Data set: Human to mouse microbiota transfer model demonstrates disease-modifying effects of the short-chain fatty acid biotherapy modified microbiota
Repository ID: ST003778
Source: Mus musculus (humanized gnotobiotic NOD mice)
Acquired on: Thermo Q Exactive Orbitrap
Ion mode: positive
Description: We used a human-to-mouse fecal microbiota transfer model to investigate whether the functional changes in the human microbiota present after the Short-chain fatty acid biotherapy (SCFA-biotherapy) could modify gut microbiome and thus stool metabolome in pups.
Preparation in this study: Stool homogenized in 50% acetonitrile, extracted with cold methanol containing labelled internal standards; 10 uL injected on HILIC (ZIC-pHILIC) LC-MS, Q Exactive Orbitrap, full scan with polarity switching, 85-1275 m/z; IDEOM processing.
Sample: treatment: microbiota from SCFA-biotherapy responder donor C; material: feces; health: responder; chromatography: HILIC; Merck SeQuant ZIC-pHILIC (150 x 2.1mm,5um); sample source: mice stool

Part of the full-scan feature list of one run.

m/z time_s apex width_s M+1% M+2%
266.1023 467 5.9e6 29 - -
235.1193 468 8.5e6 12 - -
199.1083 468 6.5e7 14 11 -
251.1029 468 9.0e6 14 - -
190.1443 468 6.0e6 34 - -
258.1088 470 4.6e7 13 12 -
206.0929 470 8.6e6 12 - -
224.1032 471 3.1e7 12 11 -
170.0927 472 9.3e6 11 - -
241.0712 473 1.4e7 15 12 -
236.1033 473 9.0e6 21 - -
450.1610 474 4.4e7 18 20 -
124.0395 475 6.9e7 14 7 -
351.1684 475 8.0e6 21 19 -
223.1082 475 7.3e6 34 - -
455.1165 478 8.6e6 17 - -
238.1076 478 6.9e6 26 - -
230.1027 479 4.8e7 25 12 -
202.1079 479 6.2e6 44 - -
206.0817 480 1.6e7 14 12 -
192.0660 482 1.9e8 14 - -
146.0603 483 6.5e7 14 10 -
269.1496 483 1.1e7 43 - -
189.0875 483 6.8e6 14 - -
214.0479 484 1.4e7 13 - -
193.0694 485 2.1e7 14 7 -
174.0554 485 1.5e7 14 13 -
295.1653 485 7.7e6 16 - -
170.0816 486 1.8e7 63 - -
186.1242 487 4.2e7 13 - -
212.1035 487 2.8e7 44 - -
243.1343 487 1.6e7 31 12 -
615.4038 488 1.6e7 25 39 12
377.1701 488 1.0e7 15 33 -
239.1141 489 1.1e7 21 - -
313.1394 489 8.1e6 31 - -
185.0926 491 1.4e7 25 - -
248.0922 491 7.0e6 16 - -
250.1077 492 1.2e7 15 10 27
226.0715 493 6.5e6 36 15 -
113.0710 494 1.0e7 12 - -
224.0922 494 7.1e6 31 - -
224.1397 494 5.9e6 33 - -
241.1183 495 6.6e6 38 - -
178.0900 496 1.6e8 15 7 4
158.0815 496 4.4e7 48 - -
254.1026 496 9.7e6 53 - -
133.0974 496 7.1e6 12 - -
217.1185 496 6.2e6 35 - -
273.1448 500 9.3e6 49 - -
128.0820 500 7.2e6 13 - -
352.1991 502 6.4e6 18 23 -
218.1027 503 1.8e7 33 - -
246.1340 505 6.6e6 30 - -
204.1235 506 6.1e6 66 - -
256.0833 510 9.1e6 21 - -
192.0884 512 1.4e7 16 10 -
238.0715 513 2.0e7 15 13 -
234.0989 514 2.0e7 15 - -
283.1415 516 6.8e6 61 - -
375.1934 517 8.0e6 16 - -
250.1188 517 1.0e7 17 13 -
190.0503 517 7.2e6 16 15 -
134.0814 518 2.7e7 15 6 -
116.0708 518 1.7e7 16 6 -
264.1341 519 7.6e6 25 - -
270.0968 519 7.4e6 53 - -
214.1191 520 8.2e6 18 - -
319.1289 521 1.6e7 29 20 -
248.1136 521 9.5e6 35 - -
256.1180 521 8.8e6 74 - -
325.1761 521 6.7e6 18 - -
242.1140 522 9.7e6 80 10 -
220.1183 523 1.4e7 41 11 -
158.0922 523 9.7e6 13 - -
98.0601 523 8.1e6 14 - -
160.1336 524 4.0e7 16 10 -
126.0551 525 1.1e7 99 - -
200.0923 526 2.5e7 23 - -
448.2196 526 1.0e7 16 26 -
229.1186 528 1.6e8 19 11 -
251.1011 528 1.2e7 22 - -
172.0972 529 1.8e7 29 10 -
222.1162 532 4.0e7 15 13 5
236.0921 532 6.0e6 38 - -
349.1607 533 9.2e6 50 - -
285.1564 534 2.0e7 58 14 -
190.1078 536 1.2e7 21 8 -
256.1296 537 1.8e7 20 - -
257.1133 537 1.5e7 18 - -
300.1204 537 6.7e6 20 23 -
196.0973 538 1.7e7 23 - -
384.1768 540 1.9e7 25 19 -
269.1250 543 7.1e6 19 - -
230.0484 544 1.3e7 18 13 -
234.0767 544 6.6e6 29 - -
130.1592 544 6.5e6 45 - -
357.1822 546 8.4e6 17 19 -
264.0981 547 2.1e7 19 - -
230.1502 547 1.4e7 17 14 -
332.1595 547 8.2e6 16 25 -
308.1971 547 2.0e7 22 18 -
258.1451 547 9.3e6 19 12 -
231.0845 549 1.6e7 25 - -
180.1023 550 9.8e7 15 12 -
226.1288 550 7.3e6 23 - -
197.0926 550 6.1e6 39 - -
379.1713 552 6.6e6 41 - -
467.2507 552 6.5e6 20 - -
171.0769 553 1.1e7 32 8 -
164.0921 554 7.3e6 22 - -
209.1030 554 6.9e6 28 - -
269.1124 555 8.1e6 19 - -
616.1870 557 7.8e6 44 - -
136.0620 557 1.6e7 15 - -
140.0708 557 7.7e6 21 - -
188.0922 558 2.9e7 24 9 -
238.1188 558 1.2e7 20 - -
208.1183 558 6.0e6 19 - -
137.0460 559 5.9e7 15 6 -
154.0865 559 6.7e6 14 - -
215.1029 560 4.5e7 27 10 -
253.0934 560 6.1e6 15 - -
240.0981 561 1.5e7 22 - -
228.0866 561 8.2e6 68 - -
268.1181 563 1.3e7 24 - -
176.0921 563 9.3e6 46 - -
373.2334 563 6.4e6 63 - -
278.0889 564 8.5e6 19 - -
214.1079 566 1.2e7 33 - -
146.0814 567 1.3e7 20 - -
187.0718 567 9.9e6 15 - -
146.1178 569 7.6e6 17 - -
258.1088 571 2.3e7 19 12 -
325.1513 571 1.2e7 28 - -
273.1448 571 1.0e7 45 - -
216.1347 571 8.1e6 16 9 -
166.0727 572 2.3e7 15 6 -
281.1499 573 1.9e7 15 15 -
112.0394 573 6.3e6 13 - -
114.0663 574 7.6e6 16 - -
213.1237 575 6.8e6 18 - -
141.0661 577 8.3e7 35 7 -
144.1022 578 3.7e7 15 7 -
206.1028 578 1.8e7 19 8 -
200.1035 578 1.2e7 49 - -
158.1179 578 7.8e6 21 - -
256.0819 579 2.9e7 21 13 -
294.1814 579 2.3e7 19 - -
144.0658 581 8.1e6 19 - -
258.1336 582 1.1e7 19 - -
247.1083 583 5.9e6 16 - -
174.0765 585 2.4e7 41 - -
271.1405 586 1.5e8 48 13 -
174.1129 587 1.4e7 16 12 -
260.0668 587 9.5e6 17 12 -
292.1400 587 6.9e6 52 - -
143.0818 587 6.1e6 17 - -
166.0867 593 1.3e8 15 11 -
158.0927 593 9.2e6 25 - -
286.1274 593 6.6e6 25 - -
311.1602 593 6.3e6 31 - -
120.0810 594 3.6e7 15 9 -
217.1187 594 9.1e6 25 11 -
176.1139 595 1.6e7 15 - -
242.1028 597 2.3e7 44 12 -
186.0878 597 1.5e7 21 - -
233.1500 597 1.2e7 14 11 -
309.1810 598 1.1e7 16 17 -
237.1239 598 7.0e6 14 16 -
255.1342 599 2.0e7 18 - -
267.1343 601 9.4e7 13 15 2
226.0385 602 7.6e6 14 - -
304.1657 602 7.1e6 30 - -
209.0120 603 6.4e6 14 - -
334.0925 608 7.5e6 18 - -
112.0507 609 5.8e7 5 - -
267.0959 609 7.6e6 20 - -
296.1344 609 7.2e6 63 - -
245.1134 610 2.5e7 19 - -
259.1291 610 1.6e7 25 11 -
137.0461 611 7.8e7 14 5 -
307.1319 611 7.9e6 15 - -
226.1079 612 1.9e7 45 - -
275.1969 615 3.7e7 15 15 -
198.0878 615 6.1e6 34 - -
230.1139 616 2.6e7 60 10 -
112.0507 616 7.8e7 12 - -
228.0982 616 3.2e7 15 11 -
196.0975 616 9.7e6 19 - -
455.1890 616 7.5e6 11 27 -
178.0616 616 6.2e6 15 - -
192.1237 619 7.0e6 16 - -
174.0224 620 5.0e7 13 7 5
244.1182 620 1.5e7 22 - -
255.1456 622 2.2e7 15 11 -
299.1237 624 9.4e6 30 - -
167.5995 624 5.9e6 16 - -
160.0741 626 4.4e7 13 16 -
319.1403 626 2.1e7 11 18 -
287.1238 626 7.5e6 72 15 -
140.0709 626 4.0e7 14 9 -
272.1129 626 1.7e7 54 - -
196.0610 626 1.6e7 17 - -
144.1022 626 1.2e7 21 11 -
467.2507 627 2.5e7 15 - -
260.1610 628 7.1e6 17 13 -
285.1083 628 6.4e6 17 20 -
132.1021 629 2.2e8 15 6 -
342.1393 629 1.0e7 16 11 -
341.1693 630 8.9e6 15 17 -
468.2545 630 6.6e6 15 22 -
315.1666 631 1.5e8 15 14 3
366.1661 631 2.5e7 14 18 -
139.1193 631 2.4e7 14 - -
162.1128 631 7.5e6 24 - -
204.1235 631 6.2e6 16 - -
254.1139 632 4.8e7 18 13 -
398.2042 632 7.3e6 20 20 -
86.0965 632 6.3e6 14 - -
188.1034 632 6.0e6 26 - -
204.0872 635 5.2e7 37 - -
186.0766 636 4.0e7 19 - -
146.0814 636 6.4e6 15 - -
141.0661 636 2.8e8 24 7 -
210.0876 636 1.4e7 27 - -
123.0555 637 4.8e7 24 7 -
234.0987 637 2.0e7 28 11 -
194.0853 637 1.4e7 12 8 5
226.0692 637 9.2e6 34 - -
261.0953 639 1.2e7 34 - -
437.2401 639 7.0e6 13 26 -
213.0774 639 6.4e6 19 17 -
339.1544 640 6.0e6 30 - -
343.1619 641 2.8e7 44 13 -
162.0764 641 6.3e6 41 - -
189.0875 642 7.4e6 33 - -
297.1448 643 3.5e7 15 17 -
208.1181 643 1.2e7 16 - -
159.0768 644 2.2e7 25 6 -
182.0817 645 6.4e7 12 11 -
144.0658 646 7.1e6 20 - -
227.1394 646 5.9e6 24 - -
190.0503 647 2.7e7 15 12 -
192.1387 647 8.3e6 56 - -
208.0609 648 5.4e8 15 11 1
230.0428 648 6.9e7 16 11 -
262.1289 648 1.4e7 51 - -
437.0960 648 1.0e7 11 21 -
290.1239 648 9.2e6 27 - -
162.0553 649 1.1e8 15 11 -
453.2350 649 3.3e7 14 - -
216.0872 649 1.8e7 24 - -
222.1340 649 1.1e7 15 11 -
261.1446 649 9.9e6 23 - -
327.1544 649 9.5e6 16 25 -
244.1295 649 8.2e6 16 - -
167.0819 649 7.2e6 13 - -
269.0884 650 4.9e7 15 - -
130.0865 652 7.1e7 15 7 -
137.0460 652 6.6e7 15 6 -
454.2384 652 8.2e6 13 16 -
291.0704 653 1.2e7 17 14 -
268.1046 654 1.4e7 16 - -
182.0929 655 1.7e7 15 9 -
152.0570 655 1.6e7 18 6 -
295.1417 655 8.4e6 15 - -
218.1027 655 1.3e7 45 13 -
274.1403 656 2.6e7 25 13 -
168.0659 656 1.7e7 14 10 -
217.1185 656 6.8e6 27 - -
307.1405 657 5.8e7 16 17 -
301.1515 659 3.9e7 36 15 -
288.1081 660 1.7e7 32 15 -
258.1090 661 8.9e6 35 11 -
375.1922 661 7.9e6 17 24 -
232.1185 662 9.3e6 42 - -
326.1450 662 8.8e6 18 - -
139.1194 663 1.2e7 15 - -
174.1242 663 6.2e6 16 - -
303.1552 666 3.4e7 17 16 -
161.0925 666 3.0e7 15 8 -
173.0926 668 9.4e6 17 - -
139.0505 669 2.1e7 22 8 -
118.0864 671 2.1e8 18 6 -
204.0331 672 1.2e7 17 - -
374.1565 672 1.1e7 45 - -
246.0602 672 7.3e6 15 - -
265.1551 673 6.3e6 15 30 -
224.0783 674 6.2e7 16 7 -
128.0708 674 9.6e6 30 8 -
184.0712 674 5.8e6 9 - -
144.1022 675 6.3e6 15 - -
184.0644 676 2.0e8 14 5 5
206.0462 676 1.3e7 14 - -
260.1131 676 9.7e6 40 - -
219.1344 676 8.6e6 15 15 -
343.1977 676 5.9e6 19 17 -
154.0502 676 3.0e7 13 8 -
160.0608 677 1.1e7 25 8 -
289.1395 679 1.8e7 33 15 -
150.0587 680 5.2e7 14 5 -
212.0953 680 3.0e7 177 - -
311.1219 681 7.8e6 25 - -
357.1649 681 7.6e6 33 - -
133.0320 682 9.7e6 15 - -
261.1813 683 9.4e6 16 17 -
483.2460 683 7.0e6 13 25 -
170.0816 685 3.7e7 18 10 -
157.0612 686 6.2e7 15 7 2
236.1498 686 2.7e7 15 - -
302.1355 686 1.2e7 54 - -
327.1673 688 1.8e7 36 - -
283.1288 689 7.8e6 19 - -
174.0766 691 1.0e7 16 - -
188.0923 693 3.3e7 37 11 -
186.1130 693 1.3e7 18 - -
205.0979 694 1.3e7 16 - -
204.1348 695 1.1e7 16 - -
261.1448 695 8.6e6 22 - -
187.1083 696 1.8e7 22 12 -
218.1287 696 8.7e6 17 - -
345.1774 696 4.4e7 20 17 4
258.1816 697 1.1e7 15 13 -
295.1654 697 7.8e6 17 13 -
189.1239 699 2.4e8 15 8 1
162.1128 699 2.6e7 15 - -
268.1045 699 1.9e7 23 - -
130.0501 700 1.4e7 16 - -
148.0971 700 9.5e6 22 - -
198.0767 701 3.4e7 16 10 -
222.0978 701 9.6e6 20 - -
244.0797 701 9.6e6 17 10 -
204.0872 702 1.9e7 24 - -
229.0688 702 7.7e6 34 - -
246.0962 703 9.3e6 40 9 -
206.1027 704 8.9e6 38 - -
177.0875 704 6.2e6 21 - -
184.0610 705 6.9e7 36 9 -
224.1133 705 1.9e7 20 - -
222.1340 705 6.0e6 16 - -
200.1036 708 2.1e7 25 - -
276.1559 710 4.0e7 16 13 -
341.2073 710 1.4e7 15 23 -
260.1247 710 1.2e7 55 13 -
264.1087 710 6.3e6 47 - -
331.1620 711 1.8e7 22 15 -
244.0932 711 1.3e7 15 10 -
160.0972 712 5.3e7 17 8 -
184.0720 712 8.7e6 27 - -
112.0507 712 7.0e6 15 - -
281.1500 716 1.6e7 18 17 -
274.0925 717 7.6e7 37 12 2
216.0873 717 2.8e7 16 10 -
277.0898 717 9.6e6 20 - -
132.1134 718 4.6e7 73 - -
314.0850 718 3.0e7 41 14 -
198.0879 718 8.4e6 17 11 -
238.0714 719 5.8e6 34 - -
230.1028 720 9.3e6 39 11 -
254.0887 721 8.5e6 15 - -
211.0718 721 6.4e6 16 11 -
290.1233 722 7.4e6 22 - -
242.1027 724 2.0e7 19 13 -
164.0922 724 6.4e6 20 - -
175.1082 726 1.2e7 15 9 -
278.1244 726 6.7e6 103 - -
289.1757 726 6.3e6 15 17 -
204.1236 726 7.3e6 23 12 -
363.1411 728 7.7e6 17 17 -
303.1190 729 2.5e7 23 14 -
246.1088 729 1.3e7 32 10 -
272.1128 729 1.1e7 58 - -
318.1302 730 1.4e7 30 15 -
172.1084 730 1.3e7 15 9 -
239.1395 730 1.2e7 16 14 -
159.0768 730 1.1e7 15 8 -
130.0865 731 9.5e7 15 - -
304.1523 731 6.1e6 30 - -
406.1016 732 8.0e6 45 - -
131.0898 734 6.9e6 15 - -
289.1517 736 1.7e7 17 12 26
335.1605 736 1.1e7 15 21 -
296.0992 737 1.3e7 19 15 -
371.1935 737 9.8e6 19 18 -
200.0923 738 1.4e7 16 10 -
118.0864 741 4.3e7 15 - -
124.1002 741 9.1e6 15 - -
339.1546 741 8.9e6 16 25 -
258.0973 742 6.3e6 44 - -
189.1238 745 2.6e7 15 10 -
425.2398 746 8.0e6 12 20 -
232.1294 747 3.9e7 16 - -
190.1078 748 6.8e7 34 - -
218.1139 748 2.3e7 17 9 -
202.0827 748 2.1e7 18 7 -
240.1234 749 7.0e6 13 - -
156.0658 749 6.4e6 27 - -
182.0929 750 2.8e7 19 9 -
342.1397 750 5.9e6 18 - -
